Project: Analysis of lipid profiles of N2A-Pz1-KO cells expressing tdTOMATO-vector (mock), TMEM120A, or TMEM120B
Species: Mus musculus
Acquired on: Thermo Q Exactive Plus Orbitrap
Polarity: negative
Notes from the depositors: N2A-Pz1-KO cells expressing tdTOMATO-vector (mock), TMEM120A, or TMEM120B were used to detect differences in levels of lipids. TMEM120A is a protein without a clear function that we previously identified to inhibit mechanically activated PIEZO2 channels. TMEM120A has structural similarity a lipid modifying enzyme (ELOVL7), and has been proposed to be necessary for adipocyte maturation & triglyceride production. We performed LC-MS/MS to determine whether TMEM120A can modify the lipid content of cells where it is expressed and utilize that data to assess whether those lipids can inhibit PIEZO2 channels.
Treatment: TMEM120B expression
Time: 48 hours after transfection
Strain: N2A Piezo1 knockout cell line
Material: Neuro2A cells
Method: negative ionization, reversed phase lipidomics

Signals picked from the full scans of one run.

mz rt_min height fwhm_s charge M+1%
253.1446 6.39 4.4e5 13 1 17
445.1868 6.62 2.0e6 12 1 28
447.1343 6.76 4.1e5 12 1 21
239.0597 6.95 1.1e6 16 1 8
211.1340 7.07 2.1e6 11 1 13
239.1290 7.21 6.5e5 20 1 15
473.2181 7.36 6.5e5 11 1 28
293.1759 7.38 4.8e5 18 1 22
445.1996 7.67 8.8e5 11 1 22
203.0327 7.72 4.1e5 65 - -
225.1497 7.77 4.1e5 39 1 20
242.0823 7.80 4.7e5 33 - -
347.1507 7.81 6.7e5 15 - -
265.1478 7.83 1.7e7 15 1 13
297.1528 7.89 1.7e6 16 1 19
313.0784 7.91 5.5e5 12 - -
203.0326 7.96 4.1e5 22 - -
318.9045 7.98 4.8e5 23 - -
492.8886 8.05 5.9e5 22 - -
486.8976 8.05 9.1e5 23 - -
488.8946 8.06 1.6e6 24 1 14
426.8766 8.06 1.2e6 24 - -
428.8736 8.07 2.4e6 24 1 11
432.8676 8.08 8.5e5 23 1 12
309.1740 8.08 4.5e5 10 1 16
275.1685 8.16 7.5e5 11 1 15
279.1634 8.17 1.3e6 12 - -
239.0673 8.19 6.4e5 12 1 11
569.2724 8.19 5.7e5 29 - -
257.1758 8.22 2.1e6 11 1 17
233.1546 8.22 1.9e6 19 1 16
494.2520 8.22 1.4e6 18 1 27
311.1685 8.23 5.4e6 15 1 20
277.1808 8.29 1.8e6 17 1 19
619.2888 8.43 6.3e6 12 1 32
595.2884 8.46 7.9e5 18 1 29
326.1874 8.47 5.9e5 4 - -
544.2674 8.47 5.7e5 12 - -
568.2678 8.48 1.2e6 17 - -
520.2677 8.49 5.9e5 12 1 29
326.1873 8.50 7.6e5 2 - -
407.2202 8.50 5.6e5 17 - -
293.1791 8.53 2.0e6 13 - -
608.3175 8.55 6.4e5 10 1 31
326.1873 8.56 9.5e5 3 1 9
526.3145 8.56 8.5e6 11 1 27
325.1840 8.59 4.9e6 16 1 18
424.2467 8.66 6.8e5 10 1 22
571.2882 8.68 2.1e6 12 1 27
570.2834 8.68 1.0e6 13 - -
496.2677 8.71 7.3e5 11 1 25
546.2831 8.76 5.9e5 15 1 29
337.2052 8.76 4.0e5 13 1 20
653.3010 8.78 8.9e5 10 1 31
457.2357 8.78 5.9e5 15 - -
552.3299 8.79 1.3e7 20 - -
499.2655 8.79 1.0e6 11 1 18
634.3334 8.79 7.8e5 21 1 34
433.2358 8.80 4.0e5 16 - -
498.2621 8.81 3.6e6 12 - -
483.2724 8.81 1.3e6 11 1 24
554.3366 8.81 7.4e5 19 1 16
526.2782 8.81 4.7e5 24 1 23
621.3043 8.85 3.1e6 17 1 31
271.2277 8.85 7.0e5 16 1 21
597.3039 8.86 1.5e7 12 1 29
553.3332 8.87 3.8e6 20 - -
679.3087 8.87 6.0e5 12 1 37
277.1443 8.87 4.0e5 13 - -
303.1997 8.88 4.5e5 12 1 23
250.1447 8.90 3.3e6 12 1 15
217.0029 8.90 5.8e5 4 - -
450.2623 8.91 1.4e7 13 1 23
522.2831 8.91 7.0e6 13 1 27
474.2623 8.91 1.3e6 17 - -
532.2650 8.91 7.7e5 12 - -
339.1996 8.92 2.8e6 17 1 20
540.3299 8.99 1.9e6 11 1 27
509.2879 9.01 4.9e6 12 1 27
409.2358 9.01 1.6e6 15 1 21
217.0029 9.01 5.9e5 12 - -
572.2992 9.09 4.7e5 13 - -
578.3459 9.12 3.2e6 12 1 31
602.3457 9.12 2.6e6 11 1 32
626.3461 9.12 7.5e5 11 1 41
299.2225 9.14 6.8e5 12 - -
218.0310 9.16 7.3e5 50 - -
583.3247 9.16 5.9e5 11 1 36
435.2515 9.18 3.3e6 15 1 24
623.3200 9.19 2.9e6 18 1 32
582.2809 9.20 1.4e6 19 1 31
249.1495 9.20 6.0e5 11 - -
449.2671 9.20 5.1e5 9 1 32
606.2806 9.20 4.6e5 19 1 32
548.2987 9.21 4.2e5 18 - -
524.2776 9.22 1.0e7 12 1 32
500.2778 9.23 3.4e7 11 1 29
476.2779 9.23 1.8e7 13 1 25
977.5672 9.23 4.1e5 8 1 59
1001.5669 9.24 4.4e5 8 1 62
558.2810 9.26 8.4e5 12 1 30
217.0029 9.29 5.2e5 18 - -
488.2778 9.32 4.5e5 10 1 26
464.2780 9.32 1.2e6 11 1 24
395.2565 9.36 8.9e5 13 1 24
628.3618 9.36 6.9e5 12 1 40
480.3092 9.39 5.0e5 10 1 27
554.3462 9.40 3.8e7 12 1 30
636.3491 9.40 1.5e6 12 1 35
540.3301 9.40 8.5e5 11 1 23
1049.6803 9.40 6.6e5 8 1 54
599.3195 9.43 1.7e7 11 1 30
264.1603 9.43 1.2e6 19 - -
1075.6983 9.43 7.3e5 9 1 58
604.3612 9.44 1.2e6 16 1 36
213.1859 9.45 1.1e6 10 1 16
526.2933 9.46 1.0e7 11 1 29
473.2823 9.47 3.2e6 12 1 33
305.1947 9.50 5.5e5 11 - -
524.2988 9.51 7.4e6 13 1 28
200.1736 9.51 1.0e6 8 1 11
281.1732 9.51 4.0e5 9 - -
452.2780 9.52 4.4e6 11 1 24
269.2120 9.55 6.4e5 12 - -
973.6299 9.55 4.7e5 6 1 63
625.3355 9.56 1.1e6 12 1 34
297.2433 9.56 8.3e5 31 - -
584.2963 9.56 4.6e5 20 1 36
502.2934 9.58 1.5e7 19 1 28
511.3036 9.58 1.5e6 11 1 28
588.4086 9.59 9.5e5 12 1 18
200.1736 9.59 5.8e5 4 - -
227.0539 9.60 4.7e5 29 - -
1023.6444 9.61 4.3e5 13 1 66
587.4051 9.62 3.1e6 11 - -
504.2997 9.62 6.3e5 19 - -
580.3616 9.63 5.1e7 12 1 32
566.3461 9.63 1.1e6 10 1 29
1101.7133 9.63 1.0e6 8 1 69
506.3247 9.63 6.1e5 13 1 26
550.3143 9.63 6.1e5 17 - -
361.2593 9.63 4.0e5 12 1 23
217.0029 9.64 4.2e5 11 1 9
662.3644 9.65 1.9e6 12 1 35
743.3991 9.69 5.5e5 8 1 35
490.2933 9.70 6.1e5 12 1 28
485.3371 9.71 9.9e5 11 1 31
537.3191 9.73 4.7e5 10 1 27
999.6449 9.74 1.5e6 10 1 64
478.2936 9.75 8.1e7 12 1 26
560.2968 9.75 2.4e6 15 1 27
981.5991 9.75 4.1e5 8 1 63
957.5989 9.76 1.7e6 8 1 53
585.3404 9.77 8.9e5 10 1 34
217.0029 9.80 4.2e5 9 1 9
437.2672 9.81 1.2e6 15 1 22
959.6509 9.82 5.6e5 9 1 66
540.3665 9.83 1.3e7 12 1 28
622.3702 9.83 6.4e5 15 1 33
552.3088 9.83 5.1e5 11 - -
227.0540 9.84 4.6e5 71 - -
568.3618 9.85 4.9e5 11 1 35
614.4039 9.86 1.8e6 12 1 35
642.2998 9.86 4.5e5 17 1 29
217.0030 9.89 4.2e5 49 - -
528.3091 9.91 5.3e6 11 1 30
387.2751 9.91 5.8e5 14 1 25
225.1860 9.91 4.9e5 20 - -
436.2833 9.91 4.6e5 10 1 27
438.2989 9.96 3.7e6 11 1 24
463.2829 9.97 4.0e5 17 - -
213.1860 9.98 7.9e5 12 - -
606.3771 9.99 1.1e6 15 1 33
566.3827 10.03 4.9e6 12 1 31
594.3773 10.05 4.6e5 12 - -
640.4194 10.06 5.4e5 13 1 37
504.3093 10.11 9.1e6 13 1 28
586.3124 10.11 5.8e5 12 1 32
463.3276 10.13 7.4e5 12 1 26
464.3146 10.16 1.0e6 13 1 24
695.3131 10.18 2.7e6 11 1 37
299.2016 10.18 5.7e5 11 1 24
492.3094 10.19 5.1e5 13 1 28
423.2880 10.20 4.2e5 16 1 26
437.2908 10.23 1.3e6 11 1 20
241.2173 10.25 2.0e6 12 1 18
239.2017 10.25 1.0e6 15 - -
413.2908 10.26 4.4e5 12 1 26
664.3803 10.28 1.1e6 10 1 35
582.3775 10.29 1.7e7 11 1 31
746.3844 10.30 3.9e5 10 1 35
218.0311 10.41 1.1e6 74 - -
562.3126 10.41 6.1e5 11 - -
480.3093 10.43 9.3e6 12 1 26
754.4901 10.43 9.7e5 12 1 42
530.3247 10.44 1.5e6 11 1 30
608.3928 10.46 5.4e6 13 1 33
227.2017 10.47 1.7e7 11 1 16
309.2046 10.47 6.5e5 10 1 19
333.2260 10.47 5.6e5 10 1 18
